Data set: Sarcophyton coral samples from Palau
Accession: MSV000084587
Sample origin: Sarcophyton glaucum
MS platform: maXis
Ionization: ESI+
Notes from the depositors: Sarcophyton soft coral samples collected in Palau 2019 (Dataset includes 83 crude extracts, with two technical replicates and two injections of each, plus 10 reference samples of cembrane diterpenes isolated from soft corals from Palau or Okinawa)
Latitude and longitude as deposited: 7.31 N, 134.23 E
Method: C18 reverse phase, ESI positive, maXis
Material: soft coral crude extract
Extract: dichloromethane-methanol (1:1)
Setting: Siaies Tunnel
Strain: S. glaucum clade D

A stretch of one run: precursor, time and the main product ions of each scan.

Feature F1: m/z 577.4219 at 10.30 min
577.4216 100, 575.4617 1, 575.4108 1, 574.4404 1, 563.4438 1, 340.1838 1, 339.1825 3, 325.1987 1, 324.1948 1, 323.1871 5, 322.1758 3, 321.1712 14, 107.0541 1

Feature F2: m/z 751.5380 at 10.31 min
751.5361 100, 749.5242 2, 748.6239 1, 748.5297 2, 683.5154 1, 627.5612 1, 581.4550 1, 580.4355 2, 579.4311 1, 498.3047 4, 497.3071 13, 496.2870 2, 495.2873 6, 384.3651 2, 383.3574 3, 361.2636 2, 331.2514 2, 324.1902 1, 323.2438 1, 311.2482 2, 184.0505 3, 119.0582 1

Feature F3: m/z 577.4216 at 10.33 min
577.4205 100, 575.4576 4, 575.4099 9, 575.3497 3, 574.4510 5, 515.4019 2, 352.3857 2, 339.1786 3, 325.2001 6, 323.1864 13, 322.2010 4, 322.1793 3, 321.1710 15, 262.2390 2, 196.0743 2, 171.0920 2, 161.1098 2, 151.0841 2, 147.0904 3, 123.0505 2, 97.0655 2, 93.0367 2

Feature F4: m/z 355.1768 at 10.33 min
355.1790 100, 353.1572 10, 310.3334 6, 297.1364 5, 230.1249 5

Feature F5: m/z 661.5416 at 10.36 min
661.5385 72, 659.5131 25, 658.5056 11, 601.4888 4, 593.4554 5, 424.3087 5, 406.2869 5, 405.2901 10, 367.3277 7, 332.2545 24, 331.2512 100, 325.1968 4, 313.2610 20, 303.2594 8, 252.1435 4, 179.1198 13, 161.1072 8, 135.0908 5, 121.0724 4, 111.0849 7, 85.0292 5, 69.0302 4

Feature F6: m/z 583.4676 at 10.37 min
583.4695 100, 581.6328 3, 581.4531 48, 581.2809 4, 580.6401 13, 580.4384 11, 558.0149 6, 513.4290 3, 384.3246 2, 349.2622 3, 330.2371 5, 329.2358 43, 328.2236 7, 327.2177 25, 326.2054 3, 325.2041 23, 324.2019 6, 323.1856 4, 282.2668 10, 159.0928 2, 149.1093 3, 145.0775 4

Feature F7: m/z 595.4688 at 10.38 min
595.4678 100, 593.6655 1, 593.4524 6, 593.3638 2, 593.2956 2, 592.6710 2, 592.5096 2, 567.4471 2, 537.4316 2, 344.2227 2, 341.1934 4, 339.1891 4, 337.2028 1, 336.1971 2, 310.2971 3, 271.1496 2, 200.1496 1, 196.1479 1, 185.1118 2, 158.9375 2, 137.1040 1, 81.0358 2

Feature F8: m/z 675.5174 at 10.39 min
675.5179 100, 673.5393 12, 673.4195 3, 672.5144 7, 608.5067 2, 418.3076 2, 417.3005 4, 416.2519 3, 381.3433 8, 352.2491 3, 349.1869 4, 293.1982 2, 283.2248 2, 229.1731 2, 201.1402 2, 187.1258 2, 161.1100 6, 149.1085 2, 147.0902 3, 145.0742 1, 121.0739 2, 95.0517 2

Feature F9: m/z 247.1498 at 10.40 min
204.0498 5, 194.8459 7, 165.0927 16, 148.0612 19, 135.9412 8, 133.0732 5, 124.0573 100

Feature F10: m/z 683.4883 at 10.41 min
683.4875 100, 681.4989 6, 680.5161 5, 626.4739 2, 624.4625 3, 623.4625 12, 445.2501 6, 429.2383 2, 428.2418 13, 427.2383 43, 421.2903 7, 400.2474 8, 399.2434 26, 385.2231 4, 384.2477 2, 383.2491 9, 368.2220 5, 367.2156 20, 340.2210 5, 339.2206 9, 147.0905 2, 137.0298 3

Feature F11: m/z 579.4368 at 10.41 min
579.4371 100, 577.4202 48, 576.4674 6, 576.4276 5, 560.5385 2, 327.2157 6, 327.1835 3, 325.1996 14, 324.2224 3, 324.1907 2, 323.1864 12, 321.1740 5, 282.2654 2, 277.1843 2, 276.2115 3, 233.1302 2, 201.1448 2, 185.1059 2, 173.1084 2, 151.0798 2, 143.0591 2, 133.0726 2

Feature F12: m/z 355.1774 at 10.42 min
355.1780 100, 353.1608 12, 339.1801 5, 197.1142 6, 187.0128 5

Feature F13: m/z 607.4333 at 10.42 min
607.4324 100, 605.5178 4, 605.4558 7, 604.4961 5, 604.4224 2, 592.5923 2, 551.4366 3, 369.1966 2, 355.1749 2, 354.2054 2, 353.1964 10, 352.1842 5, 351.1826 24, 339.1803 2, 337.1650 5, 325.1998 2, 184.1115 2, 177.0638 2, 135.0511 2, 131.0578 2, 119.0571 4, 95.0557 2

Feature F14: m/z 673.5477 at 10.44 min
673.5433 100, 671.5226 6, 670.5680 3, 670.5055 2, 645.5460 1, 610.5165 2, 418.3050 7, 418.2655 3, 417.3008 21, 416.2477 1, 381.3418 3, 375.2436 2, 354.2711 1, 297.2449 1, 277.1674 1, 257.2121 1, 215.1608 1, 179.0575 2, 161.1064 1, 147.0911 2, 123.0894 1, 84.9933 1

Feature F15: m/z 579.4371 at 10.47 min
579.4373 100, 577.4200 16, 576.4874 1, 576.4091 7, 339.1817 1, 327.2188 1, 327.1802 1, 326.2095 1, 325.2002 4, 324.1911 1, 323.1876 4, 321.1760 2, 320.2449 1, 299.1775 1, 276.2116 1, 267.1931 1, 185.1085 1, 163.1221 1, 163.0510 1, 161.1090 1, 147.0910 1, 95.0534 1

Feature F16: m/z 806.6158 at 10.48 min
806.6158 100, 804.6042 1, 803.6227 1

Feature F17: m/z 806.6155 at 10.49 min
806.6153 100, 803.6179 1, 738.5717 1, 496.3224 1

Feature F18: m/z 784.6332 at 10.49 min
767.6278 7, 766.6215 11, 605.5704 9, 604.5654 18, 589.5742 4, 588.5686 9, 587.5591 15, 586.5539 34, 574.5551 3, 425.3768 3, 424.3725 14, 406.3595 4, 394.3608 3, 329.3136 4, 328.3098 21, 295.2686 3, 294.2658 11, 278.2609 3, 277.2571 21, 276.2541 100, 259.2258 17, 247.2248 4

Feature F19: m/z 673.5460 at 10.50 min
673.5424 100, 671.5208 10, 671.3751 2, 670.5110 10, 645.5430 2, 612.5231 3, 611.5217 10, 610.5156 38, 420.2765 2, 419.2997 2, 419.2801 2, 418.3066 5, 418.2680 11, 417.3009 20, 381.3428 3, 375.2484 2, 356.2870 2, 354.2668 5, 331.2528 2, 218.1300 2, 150.0627 2, 84.9944 2

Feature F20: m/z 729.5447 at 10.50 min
729.5521 43, 727.5609 65, 727.4856 24, 726.5577 100, 686.4480 19, 685.4326 23, 469.3098 15, 441.2903 52, 428.3685 29, 384.3639 19, 383.3582 59, 365.2608 20, 364.2574 59, 240.1239 27, 228.1241 22, 175.1243 19, 161.1096 30, 149.1054 20, 147.0910 22, 135.0885 15, 123.0873 18, 121.0719 18

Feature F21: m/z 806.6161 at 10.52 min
806.6157 100, 803.6255 1, 740.5818 1, 739.5740 2, 738.5719 5, 614.5451 1, 500.3342 1, 499.3385 2, 496.3238 1, 482.3209 1

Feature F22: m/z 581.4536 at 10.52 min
581.4520 100, 579.4360 9, 579.3511 1, 578.4277 3, 329.1982 1, 327.2131 2, 326.2062 5, 325.2023 19, 323.1869 3, 300.3128 1, 282.2675 1, 276.2171 1, 264.2569 1, 123.0869 1, 119.0597 1

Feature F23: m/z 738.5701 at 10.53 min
738.5702 100, 736.5551 3, 736.4974 1, 735.5438 2, 665.5280 2, 664.5266 4, 663.5239 3, 616.5580 3, 615.5510 12, 614.5496 28, 484.3237 2, 483.3257 9, 482.3235 26, 408.2799 2, 407.2774 2, 360.3144 1, 359.3011 6, 358.2972 19, 315.1823 3, 228.1752 1, 184.0511 3, 150.0636 1

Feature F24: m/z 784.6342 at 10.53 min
784.6351 8, 782.5917 6, 767.6212 10, 766.6198 12, 605.5693 7, 604.5651 22, 588.5607 9, 587.5623 11, 586.5535 33, 424.3731 16, 406.3602 7, 403.2722 11, 387.2445 8, 375.2426 6, 328.3107 24, 294.2670 19, 277.2586 29, 276.2548 100, 264.2530 6, 259.2290 20, 184.0507 8, 97.0712 7

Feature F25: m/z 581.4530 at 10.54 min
581.4526 100, 579.4404 5, 579.3567 1, 578.6580 1, 578.6005 1, 578.4368 1, 537.4670 1, 329.2379 1, 327.2130 1, 327.1865 1, 326.2061 4, 325.2023 15, 324.2174 1, 323.1899 3, 300.3157 1, 282.2661 1, 145.0735 1

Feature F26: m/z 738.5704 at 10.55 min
738.5691 100, 736.5685 1, 735.5413 1, 735.4957 1, 665.5345 2, 664.5314 5, 663.5242 3, 616.5577 4, 615.5519 14, 614.5477 32, 484.3203 3, 483.3240 7, 482.3228 27, 409.2930 1, 408.2789 3, 407.2767 2, 360.3115 3, 359.3026 5, 358.2995 16, 315.1815 2, 184.0511 2, 146.9820 2

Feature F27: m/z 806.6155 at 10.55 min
806.6158 100, 804.6993 1, 804.5930 3, 803.6112 4, 803.4573 1, 741.5796 2, 740.5720 5, 739.5751 20, 738.5713 42, 615.5477 4, 614.5484 8, 610.5526 1, 500.3391 4, 499.3363 11, 483.3303 2, 482.3262 5, 421.2431 1, 369.3459 2, 358.3009 2, 210.1657 1, 204.0480 1, 158.9386 1

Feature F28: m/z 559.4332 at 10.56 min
559.4301 100, 557.4542 14, 557.3524 3, 556.4760 2, 499.4065 2, 385.3268 2, 334.9679 2, 305.1766 4, 304.1848 12, 303.2728 2, 303.1807 70, 302.2719 6, 302.2198 2, 301.2000 3, 300.1870 2, 229.1395 2, 213.1507 2, 197.1141 2, 189.1433 2, 161.1074 2, 158.9412 2, 105.0397 2

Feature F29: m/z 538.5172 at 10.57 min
536.6100 4, 520.5031 2, 283.2683 4, 282.2650 17, 265.2567 22, 264.2534 100, 253.2558 2, 252.2518 14

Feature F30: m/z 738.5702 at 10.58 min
738.5713 100, 736.5565 2, 735.5083 3, 681.4733 2, 665.5261 3, 664.5262 5, 663.5191 4, 617.5472 2, 616.5533 4, 615.5515 12, 614.5480 36, 484.3292 3, 483.3217 5, 482.3245 20, 408.2802 3, 407.2781 3, 360.3133 2, 359.3034 5, 358.2990 14, 333.1973 3, 315.1827 7, 184.0507 4
